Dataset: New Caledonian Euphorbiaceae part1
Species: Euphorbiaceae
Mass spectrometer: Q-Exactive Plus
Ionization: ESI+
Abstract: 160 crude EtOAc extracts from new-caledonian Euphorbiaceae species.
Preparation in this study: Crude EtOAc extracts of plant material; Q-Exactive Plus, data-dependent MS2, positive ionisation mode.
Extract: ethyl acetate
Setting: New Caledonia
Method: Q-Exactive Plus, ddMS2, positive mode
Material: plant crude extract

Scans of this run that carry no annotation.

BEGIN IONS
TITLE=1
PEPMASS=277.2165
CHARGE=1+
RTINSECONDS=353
55.0550 16
57.0705 9
63.9072 9
67.0549 24
69.0705 19
71.0860 10
79.0548 45
81.0704 43
83.0860 16
91.0546 14
93.0703 100
95.0859 27
105.0701 17
107.0858 61
109.1015 10
119.0858 17
121.1014 35
131.0855 6
133.1013 13
135.1169 34
145.1010 6
147.1169 17
149.1325 20
161.1325 14
163.1480 13
171.1172 6
235.1692 33
277.2161 15
END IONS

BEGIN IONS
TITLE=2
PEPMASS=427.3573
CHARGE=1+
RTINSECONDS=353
69.0704 20
81.0703 47
93.0702 24
95.0859 100
105.0701 23
107.0858 73
109.1014 70
119.0857 38
121.1013 59
123.1171 24
133.1014 48
135.1169 46
145.1007 20
147.1166 42
149.1324 42
159.1167 26
161.1324 42
163.1482 42
173.1329 23
175.1479 48
177.1636 38
187.1476 31
189.1637 45
201.1635 23
203.1798 34
205.1588 61
207.1740 22
215.1797 16
END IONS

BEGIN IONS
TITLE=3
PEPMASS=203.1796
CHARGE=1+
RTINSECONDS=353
55.0548 5
65.9124 3
67.0547 6
69.0705 9
81.0703 21
83.0858 4
84.9601 6
91.0547 5
93.0702 10
95.0859 53
105.0702 29
107.0858 28
109.1013 39
119.0856 31
121.1013 19
123.1170 9
133.1011 54
134.1045 3
135.1169 5
145.1008 4
147.1167 62
148.1198 5
159.1167 3
161.0959 6
161.1324 25
175.1481 11
203.1793 100
END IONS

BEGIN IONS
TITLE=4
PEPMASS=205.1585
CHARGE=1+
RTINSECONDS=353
69.0704 35
81.0704 24
83.0861 20
93.0702 32
95.0859 54
105.0703 17
107.0857 90
109.1014 33
113.9639 43
119.0857 49
121.1013 100
131.0855 22
131.9742 15
133.1012 39
134.1043 16
135.1168 34
145.1011 78
147.1168 20
148.1202 17
149.0963 14
149.1325 29
159.1172 18
163.1116 99
163.1479 19
175.1480 100
177.1638 37
187.1480 60
205.1585 67
END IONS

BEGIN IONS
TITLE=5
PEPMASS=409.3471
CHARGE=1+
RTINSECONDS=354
63.9137 15
69.0705 14
79.0549 15
81.0704 32
93.0702 20
95.0860 88
105.0702 16
107.0859 100
109.1015 55
119.0857 25
121.1014 52
123.1171 20
133.1013 33
135.1168 32
145.1012 17
147.1169 27
149.1325 35
159.1167 16
161.1327 24
163.1120 19
163.1481 24
175.1481 38
177.1638 77
187.1483 35
189.1639 23
201.1640 14
203.1793 37
205.1588 77
END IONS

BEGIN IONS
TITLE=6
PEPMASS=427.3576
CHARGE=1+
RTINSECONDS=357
81.0704 15
95.0860 28
107.0859 19
109.1014 17
119.0858 17
121.1014 18
123.0806 11
133.1012 16
135.1168 26
147.1168 22
149.1326 18
161.1324 13
163.1481 23
175.1485 11
177.1637 14
187.1481 21
189.1637 42
201.1638 22
203.1796 20
205.1588 60
207.1743 44
215.1796 10
219.1741 10
255.2108 9
331.2632 41
357.2787 27
409.3469 12
427.3575 100
END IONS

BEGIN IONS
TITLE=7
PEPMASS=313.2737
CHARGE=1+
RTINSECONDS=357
55.0550 8
57.0342 28
57.0706 100
67.0548 15
69.0705 18
71.0861 71
81.0704 22
83.0860 19
85.1016 42
89.0602 5
95.0859 33
97.1016 10
103.0757 4
109.1014 16
123.1169 6
257.2487 3
313.2735 11
END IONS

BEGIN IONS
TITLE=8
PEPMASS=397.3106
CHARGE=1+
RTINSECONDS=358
69.0704 10
81.0704 24
83.0860 8
93.0703 12
95.0859 43
105.0701 16
107.0859 22
109.1014 33
119.0857 21
121.1013 42
123.1170 26
133.1012 29
135.1168 32
137.1324 18
145.1011 9
147.1168 100
149.1324 23
159.1170 11
161.1324 86
173.1323 14
175.1480 10
187.1478 9
189.1636 13
191.1793 23
201.1636 11
203.1794 29
205.1955 9
217.1951 13
END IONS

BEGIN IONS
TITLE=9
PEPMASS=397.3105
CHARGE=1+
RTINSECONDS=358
69.0705 11
81.0704 28
83.0861 10
93.0704 13
95.0859 50
105.0702 16
107.0859 26
109.1015 35
119.0858 24
121.1014 40
123.1171 23
133.1013 34
135.1169 33
137.1325 18
147.1169 97
148.1201 20
149.1326 20
159.1170 11
161.1325 100
162.1358 20
163.1482 11
173.1326 14
175.1482 11
187.1484 9
189.1639 13
191.1795 23
203.1794 23
217.1949 11
END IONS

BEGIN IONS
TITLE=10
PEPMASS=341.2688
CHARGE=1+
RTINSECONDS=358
55.0549 48
57.0706 39
66.0176 11
67.0548 40
69.0705 100
71.0861 34
81.0704 62
83.0860 86
91.0547 13
93.0702 27
95.0859 70
97.0650 15
97.1015 59
99.0808 14
105.0702 13
107.0858 21
109.1015 42
111.1171 11
114.0915 13
119.0856 26
121.1015 17
123.1173 18
133.1010 23
135.1169 19
147.1171 27
149.1323 12
161.1323 15
175.1478 12
END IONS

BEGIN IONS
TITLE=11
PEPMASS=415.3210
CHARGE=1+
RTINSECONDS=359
69.0704 12
81.0704 21
91.0547 11
93.0703 20
95.0860 51
105.0702 11
107.0858 32
109.1014 40
119.0858 24
121.1012 45
123.1171 16
133.1014 30
135.1168 48
137.1328 10
145.1013 17
147.1167 92
149.1324 43
159.1165 13
161.1324 100
162.1360 10
163.1480 42
173.1325 10
175.1482 14
179.1434 22
187.1480 11
189.1634 34
191.1794 37
203.1793 34
END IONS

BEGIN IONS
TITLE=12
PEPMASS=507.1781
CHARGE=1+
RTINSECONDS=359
183.0803 3
265.0834 100
266.0871 8
507.1783 18
END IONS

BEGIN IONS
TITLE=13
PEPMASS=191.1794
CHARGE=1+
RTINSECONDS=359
55.0550 5
57.0705 3
67.0547 4
69.0705 28
79.0548 5
81.0704 15
83.0860 18
93.0704 23
95.0859 73
96.0894 3
97.1017 13
105.0702 3
105.9632 4
107.0859 45
109.1015 38
111.1169 4
119.0855 3
121.1014 84
122.1047 4
123.1171 7
135.0804 4
135.1169 67
136.1203 4
149.1326 19
163.0276 5
191.1795 100
END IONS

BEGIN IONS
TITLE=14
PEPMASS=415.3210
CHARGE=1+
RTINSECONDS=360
69.0705 13
81.0704 24
93.0704 18
95.0860 52
105.0699 16
107.0860 37
109.1016 35
119.0858 26
121.1013 48
123.1168 16
133.1012 31
135.1170 48
145.1011 16
147.1167 95
148.1201 19
149.1324 45
159.1169 11
161.1324 100
162.1358 17
163.1481 36
173.1330 10
175.1484 17
179.1429 38
187.1485 11
189.1637 34
191.1795 36
193.1225 11
203.1797 39
END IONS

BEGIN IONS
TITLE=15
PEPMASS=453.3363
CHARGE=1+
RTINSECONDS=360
57.0706 32
62.0605 26
69.0703 25
81.0703 38
95.0858 67
105.0700 28
107.0857 60
109.1014 53
119.0857 43
121.1013 59
123.1167 26
133.1009 60
135.1169 41
145.1006 31
147.1169 48
159.1166 44
161.1325 54
173.1317 37
175.1482 45
185.1326 25
187.1479 72
189.1637 38
201.1637 91
203.1787 29
205.1579 29
215.1787 27
313.2734 100
407.3320 42
END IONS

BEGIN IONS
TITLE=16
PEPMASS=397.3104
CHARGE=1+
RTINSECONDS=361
69.0703 6
81.0703 21
83.0859 8
93.0702 9
95.0858 31
105.0701 13
107.0856 21
109.1014 25
119.0855 16
121.1012 32
123.1169 15
133.1010 22
135.1168 29
137.1324 24
147.1167 66
149.1325 14
159.1164 6
161.1323 100
162.1355 6
163.1479 14
173.1321 13
175.1482 10
179.1425 5
189.1636 15
191.1794 24
201.1637 5
203.1796 18
217.1946 8
END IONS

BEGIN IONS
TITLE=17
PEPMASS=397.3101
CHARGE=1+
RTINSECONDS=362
69.0705 8
81.0704 21
93.0701 11
95.0859 38
105.0701 14
107.0858 18
109.1014 28
119.0856 22
121.1013 29
123.1171 20
133.1012 26
135.1168 29
137.1326 21
145.1009 7
147.1168 64
148.1201 13
149.1322 15
159.1168 7
161.1324 100
162.1357 20
163.1485 12
173.1327 11
175.1483 8
187.1477 7
189.1638 14
191.1795 21
203.1793 12
217.1945 8
END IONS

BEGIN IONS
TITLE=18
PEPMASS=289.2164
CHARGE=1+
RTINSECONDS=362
69.0705 18
81.0704 48
83.0861 17
93.0703 44
95.0860 96
105.0703 37
107.0859 70
109.1015 77
119.0858 50
121.1014 84
123.1169 20
133.1012 52
135.1169 60
137.0961 17
145.1011 21
147.1168 65
149.1325 65
159.1168 43
161.1326 34
173.1326 54
175.1482 18
187.1481 45
189.1638 47
219.1382 21
229.1951 66
243.2110 100
271.2056 28
289.2161 38
END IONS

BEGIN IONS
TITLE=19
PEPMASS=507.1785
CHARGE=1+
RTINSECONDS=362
93.0702 3
109.1014 10
173.0963 7
183.0803 15
201.0910 8
265.0835 100
266.0853 12
507.1783 52
END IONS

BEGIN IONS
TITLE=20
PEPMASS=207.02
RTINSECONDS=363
115.9643 100
116.9728 4
133.9747 24
147.1168 4
150.0267 6
151.0755 3
184.0013 3
END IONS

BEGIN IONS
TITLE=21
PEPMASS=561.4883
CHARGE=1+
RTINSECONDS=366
55.0550 14
57.0705 21
67.0548 55
69.0705 35
71.0861 14
81.0704 89
83.0860 35
93.0703 21
95.0859 100
97.1015 25
105.0701 10
107.0857 18
109.1014 53
111.1170 10
119.0857 14
121.1012 22
123.1168 26
131.0858 13
133.1014 14
135.1166 22
145.1010 13
147.1167 11
149.1329 14
151.1482 14
159.1167 13
161.1323 10
173.1321 12
307.2642 13
END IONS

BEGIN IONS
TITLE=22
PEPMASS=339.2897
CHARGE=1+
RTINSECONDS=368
55.0550 52
57.0342 35
57.0706 44
63.9162 16
67.0549 40
69.0705 100
71.0861 26
79.0547 12
81.0704 63
83.0861 77
85.1016 14
93.0703 20
95.0860 75
97.0654 8
97.1016 49
107.0858 21
109.1015 32
111.0807 8
111.1173 15
121.1015 30
123.1170 11
132.9960 8
135.1170 27
149.1325 11
172.9907 9
176.9857 21
187.0065 11
191.0009 35
END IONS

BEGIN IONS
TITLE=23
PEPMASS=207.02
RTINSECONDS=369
115.9643 100
116.9727 3
133.9747 24
191.1433 4
END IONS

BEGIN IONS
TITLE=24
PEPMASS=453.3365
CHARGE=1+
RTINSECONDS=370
69.0705 21
81.0704 57
83.0860 21
93.0701 30
95.0859 100
105.0703 21
107.0858 78
109.1014 75
119.0854 48
121.1014 84
123.1168 28
131.0854 25
133.1010 50
135.1168 43
145.1010 48
147.1165 46
149.1322 24
159.1169 40
161.1322 39
163.1481 23
173.1328 43
175.1480 42
177.1637 27
187.1482 65
189.1638 49
201.1634 49
203.1795 40
213.1638 22
END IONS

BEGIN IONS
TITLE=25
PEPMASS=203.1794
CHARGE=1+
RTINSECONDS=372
55.0547 6
67.0547 6
69.0705 8
81.0703 25
83.0858 5
84.9601 7
91.0543 4
93.0701 10
95.0858 57
105.0700 37
107.0857 24
109.1013 38
119.0855 48
120.0889 2
121.1012 18
123.1168 8
133.1011 60
135.1167 5
145.1011 3
147.1166 65
148.1197 4
161.1322 36
175.1479 16
203.1792 100
END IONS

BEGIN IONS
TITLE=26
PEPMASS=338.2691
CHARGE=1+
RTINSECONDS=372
55.0549 16
57.0706 12
60.0450 15
67.0549 33
69.0705 41
71.0862 10
79.0548 13
81.0704 57
83.0861 19
93.0703 15
95.0859 51
97.0654 15
97.1017 24
107.0857 15
109.1014 21
111.1172 10
121.1014 43
128.1437 19
135.1170 11
139.1116 38
189.0055 10
261.2219 16
278.2473 30
292.2635 14
296.2582 100
310.2742 47
320.2581 16
338.2668 24
END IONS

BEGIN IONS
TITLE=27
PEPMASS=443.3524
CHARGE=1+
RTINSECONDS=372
69.0705 18
81.0704 31
93.0703 22
95.0859 70
105.0703 14
107.0859 54
109.1015 100
119.0857 27
121.1014 55
123.1170 24
133.1013 25
135.1169 33
137.1323 11
147.1168 29
149.1325 18
153.0913 16
159.1165 11
161.1326 31
163.1481 19
173.1321 12
175.1483 18
177.1643 11
187.1476 10
189.1640 14
201.1640 19
203.1799 18
215.1792 11
217.1950 17
END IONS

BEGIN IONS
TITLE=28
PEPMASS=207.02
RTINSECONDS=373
115.9643 100
133.9747 22
184.0020 4
END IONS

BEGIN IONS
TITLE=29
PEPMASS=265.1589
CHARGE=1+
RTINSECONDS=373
69.0706 5
81.0704 6
83.0860 5
95.0861 6
145.1014 7
195.1167 9
207.1167 5
208.1242 6
209.1326 10
217.1012 6
219.1163 5
221.1322 9
222.1055 6
222.1397 14
223.1117 10
223.1475 4
232.1241 14
234.1045 6
235.1109 18
236.1194 47
237.1272 31
237.1635 23
247.1484 13
249.1272 49
250.1347 100
251.1378 10
263.1431 4
265.1587 57
END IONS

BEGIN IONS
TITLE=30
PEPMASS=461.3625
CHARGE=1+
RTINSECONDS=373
69.0706 17
81.0704 43
83.0860 11
93.0704 21
95.0858 83
105.0702 12
107.0860 70
109.1016 100
114.0918 23
119.0858 49
121.1014 76
123.1167 18
133.1019 32
135.1167 21
137.1325 15
142.9982 11
147.1171 23
149.1327 16
153.0911 44
159.1173 18
161.1328 40
173.1326 11
175.1483 36
189.1635 42
203.1799 17
221.1896 14
243.9598 11
245.9198 11
END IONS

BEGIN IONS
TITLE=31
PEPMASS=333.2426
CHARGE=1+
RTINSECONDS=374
63.9822 39
69.0704 14
81.0703 22
93.0703 17
95.0859 27
105.0701 24
107.0855 20
109.1016 28
119.0857 45
121.1014 24
123.1169 15
133.1010 62
135.1167 29
145.1013 19
147.0803 20
157.1009 17
159.1170 23
161.0958 17
161.1317 19
171.1172 17
173.1321 19
185.1319 24
187.1482 24
199.1479 19
213.1636 16
255.2111 46
283.2063 34
315.2315 100
END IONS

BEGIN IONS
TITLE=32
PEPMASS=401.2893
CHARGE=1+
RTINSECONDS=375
55.0551 8
57.0706 100
67.0548 20
69.0341 6
69.0704 24
71.0495 6
71.0861 91
81.0340 9
81.0704 48
83.0860 35
85.1016 59
95.0859 74
97.0287 86
97.1015 22
99.0445 18
99.1171 5
107.0856 4
109.0286 11
109.1014 50
123.1171 18
127.0391 18
133.1006 4
137.1325 9
239.2369 7
283.2628 35
END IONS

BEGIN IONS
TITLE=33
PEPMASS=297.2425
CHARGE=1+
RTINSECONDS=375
55.0549 30
57.0340 11
57.0706 60
63.9818 32
67.0548 64
69.0704 46
71.0495 11
71.0861 50
79.0549 20
81.0703 94
83.0860 55
93.0702 32
95.0858 100
97.1015 30
107.0858 31
109.1014 50
111.0805 11
119.0853 10
121.1014 33
123.1164 16
125.0959 14
135.1167 25
141.1272 16
145.1009 10
149.1322 13
169.1586 16
183.1377 90
251.2361 11
END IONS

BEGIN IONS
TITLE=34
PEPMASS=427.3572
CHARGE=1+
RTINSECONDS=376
55.0549 18
67.0547 17
69.0341 15
69.0704 33
81.0704 62
83.0860 30
93.0703 33
95.0858 100
97.1013 27
105.0702 19
107.0857 59
109.1014 65
119.0857 30
121.1013 70
123.1170 31
133.1012 33
135.1167 44
147.1168 24
149.1324 37
161.1325 24
163.1478 26
175.1479 32
177.1637 78
189.1635 36
191.1792 20
201.1643 12
203.1794 27
205.1590 13
END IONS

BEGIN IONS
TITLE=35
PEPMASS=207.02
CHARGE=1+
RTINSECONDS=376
115.9643 100
116.9731 3
133.9747 25
END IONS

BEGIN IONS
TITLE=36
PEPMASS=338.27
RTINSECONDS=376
55.0549 6
57.0705 9
60.0450 11
67.0547 16
69.0704 14
71.0860 9
81.0703 22
83.0858 11
85.1016 7
93.0701 10
95.0859 24
97.1014 8
107.0856 8
109.1012 14
121.1012 8
125.0962 3
135.1167 8
137.1323 3
140.1066 16
142.1587 8
158.1174 3
261.2218 11
278.2477 26
296.2580 100
297.2615 10
310.2734 4
320.2572 6
338.2690 7
END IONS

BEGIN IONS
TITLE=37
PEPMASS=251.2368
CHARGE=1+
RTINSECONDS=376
55.0549 12
57.0342 37
57.0705 32
67.0548 37
69.0704 29
71.0861 29
73.0473 4
79.0546 6
81.0703 57
83.0859 19
85.0652 7
91.0580 5
93.0702 10
95.0858 100
96.0892 3
97.1015 15
99.0809 4
107.0857 7
109.1013 46
121.1011 16
123.1169 6
135.1168 9
141.1272 6
151.1480 7
169.1585 52
183.1737 3
229.0743 8
251.2366 10
END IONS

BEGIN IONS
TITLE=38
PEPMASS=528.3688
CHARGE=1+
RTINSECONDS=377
81.0703 28
95.0859 34
105.0703 16
107.0858 12
109.1015 6
119.0858 17
133.1011 15
137.0598 23
145.1015 16
147.1171 7
151.0755 31
157.1014 7
159.1170 19
161.1321 24
163.0754 10
171.1166 11
177.0907 12
185.1326 18
187.1483 74
189.1640 15
199.1479 5
201.1279 6
213.1276 5
215.1434 68
219.1379 11
231.1381 14
233.1538 100
234.1573 7
END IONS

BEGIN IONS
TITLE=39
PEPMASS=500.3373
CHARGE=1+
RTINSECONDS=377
72.0814 26
81.0704 19
95.0860 26
105.0700 8
107.0859 9
109.1015 8
121.1014 8
131.0857 8
133.1010 9
137.0599 15
145.1013 13
147.1165 10
151.0754 28
157.1012 7
159.1169 17
161.1324 13
163.0748 7
177.0910 11
185.1325 17
187.1481 59
189.1637 9
197.1319 11
215.1432 43
224.2007 12
231.1383 9
233.1536 100
234.1571 10
242.2113 16
END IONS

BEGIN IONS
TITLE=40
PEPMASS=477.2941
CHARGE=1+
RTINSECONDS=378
208.0947 14
292.1538 5
292.1880 69
293.1915 7
378.2261 5
391.2202 11
406.2566 100
407.2603 16
477.2939 77
END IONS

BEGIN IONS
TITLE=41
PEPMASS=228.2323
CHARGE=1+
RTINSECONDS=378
55.0549 1
57.0706 9
67.0549 1
69.0705 2
71.0498 1
71.0861 4
74.0606 5
81.0702 1
83.0859 2
85.1016 2
88.0761 20
95.0860 1
97.1017 1
100.0759 1
102.0916 12
109.1012 1
114.0911 1
116.1072 4
130.1228 2
144.1381 1
172.1695 1
228.2321 100
END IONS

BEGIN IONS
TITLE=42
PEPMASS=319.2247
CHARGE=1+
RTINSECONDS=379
50.9516 6
63.9083 100
88.0576 6
98.8896 6
190.1902 5
234.8028 6
319.2249 72
END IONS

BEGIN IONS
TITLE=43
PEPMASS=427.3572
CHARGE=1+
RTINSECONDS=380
81.0704 10
95.0859 22
107.0858 14
109.1014 14
119.0857 12
121.1013 13
123.0804 9
123.1170 7
133.1012 11
135.1168 17
145.1012 8
147.1167 15
149.1324 12
161.1325 9
163.1480 14
175.1484 8
177.1643 9
187.1480 16
189.1637 24
201.1638 16
203.1792 15
205.1588 27
207.1743 24
219.1740 7
331.2631 38
357.2787 24
409.3480 8
427.3573 100
END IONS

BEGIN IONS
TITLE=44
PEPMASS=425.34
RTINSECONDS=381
69.0704 23
81.0704 62
83.0860 19
93.0703 23
95.0859 100
105.0701 40
107.0858 42
109.1014 64
119.0857 43
121.1013 49
123.1169 32
133.1011 31
135.1168 37
137.1325 53
147.1167 37
149.1325 32
159.1166 23
161.1323 32
163.1482 22
173.1326 23
175.1482 43
177.1642 18
187.1483 25
189.1633 40
191.1797 27
201.1640 20
203.1793 22
205.1586 21
END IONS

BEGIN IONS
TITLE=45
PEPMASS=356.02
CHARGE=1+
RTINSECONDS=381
266.9961 2
268.9951 2
291.0414 3
302.0345 3
305.0200 3
310.9885 2
311.9950 17
312.9994 4
313.9916 7
319.0355 1
320.0443 9
321.0457 2
322.0412 2
322.9873 1
339.9898 28
340.9936 9
341.9871 17
356.0168 100
END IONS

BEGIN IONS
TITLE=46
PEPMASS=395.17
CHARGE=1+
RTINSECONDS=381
81.0703 3
98.0968 100
107.0857 3
182.1538 14
189.0058 5
311.1171 56
312.1196 4
END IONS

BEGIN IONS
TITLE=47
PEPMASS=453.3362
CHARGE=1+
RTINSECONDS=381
81.0703 32
93.0703 24
95.0859 58
105.0701 48
107.0857 36
109.1012 39
119.0856 60
121.1011 34
133.1010 27
135.1168 48
145.1011 26
147.1165 31
151.0753 91
159.1171 31
161.1323 33
163.1477 23
173.1322 29
175.1481 100
187.1480 36
189.1637 73
199.1479 22
201.1638 29
213.1635 31
215.1792 45
219.1741 24
389.3194 21
435.3258 35
448.9496 35
END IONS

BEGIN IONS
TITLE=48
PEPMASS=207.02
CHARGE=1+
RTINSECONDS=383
115.9642 100
116.9728 3
133.9746 25
END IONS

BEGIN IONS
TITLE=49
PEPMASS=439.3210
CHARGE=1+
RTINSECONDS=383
81.0703 48
95.0859 100
101.0601 28
107.0857 53
109.1014 74
116.9719 31
119.0856 95
121.1013 62
123.1168 29
133.1012 78
135.1167 43
137.1324 26
145.1011 38
147.1167 53
149.1323 34
159.1168 40
161.1323 37
163.1117 33
163.1482 35
173.1323 39
175.1480 28
187.1480 43
189.1639 37
191.1429 36
201.1638 28
205.1586 64
215.1789 26
339.2682 35
END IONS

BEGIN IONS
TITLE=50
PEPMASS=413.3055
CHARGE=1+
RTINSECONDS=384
69.0705 16
81.0705 39
93.0703 30
95.0858 63
105.0702 22
107.0857 53
109.1013 49
119.0862 31
121.1012 52
123.1168 26
133.1011 42
135.1164 32
145.1013 30
147.1169 50
149.1326 29
159.1162 35
161.1323 100
163.1481 23
165.0546 38
173.1325 22
175.1484 15
177.1278 23
177.1640 21
187.1488 17
189.1637 18
201.1637 17
205.1588 18
367.2989 16
END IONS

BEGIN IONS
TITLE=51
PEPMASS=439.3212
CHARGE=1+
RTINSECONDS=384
81.0703 44
93.0704 33
95.0859 100
101.0600 29
107.0858 52
109.1013 87
119.0856 95
121.1013 60
123.1171 34
133.1012 79
135.1168 48
137.1323 23
145.1012 34
147.1168 51
149.1325 28
159.1166 50
161.1321 37
163.1113 32
163.1481 26
173.1324 42
175.1479 27
177.1270 24
187.1479 39
189.1636 32
191.1429 30
201.1637 24
203.1799 23
205.1583 60
END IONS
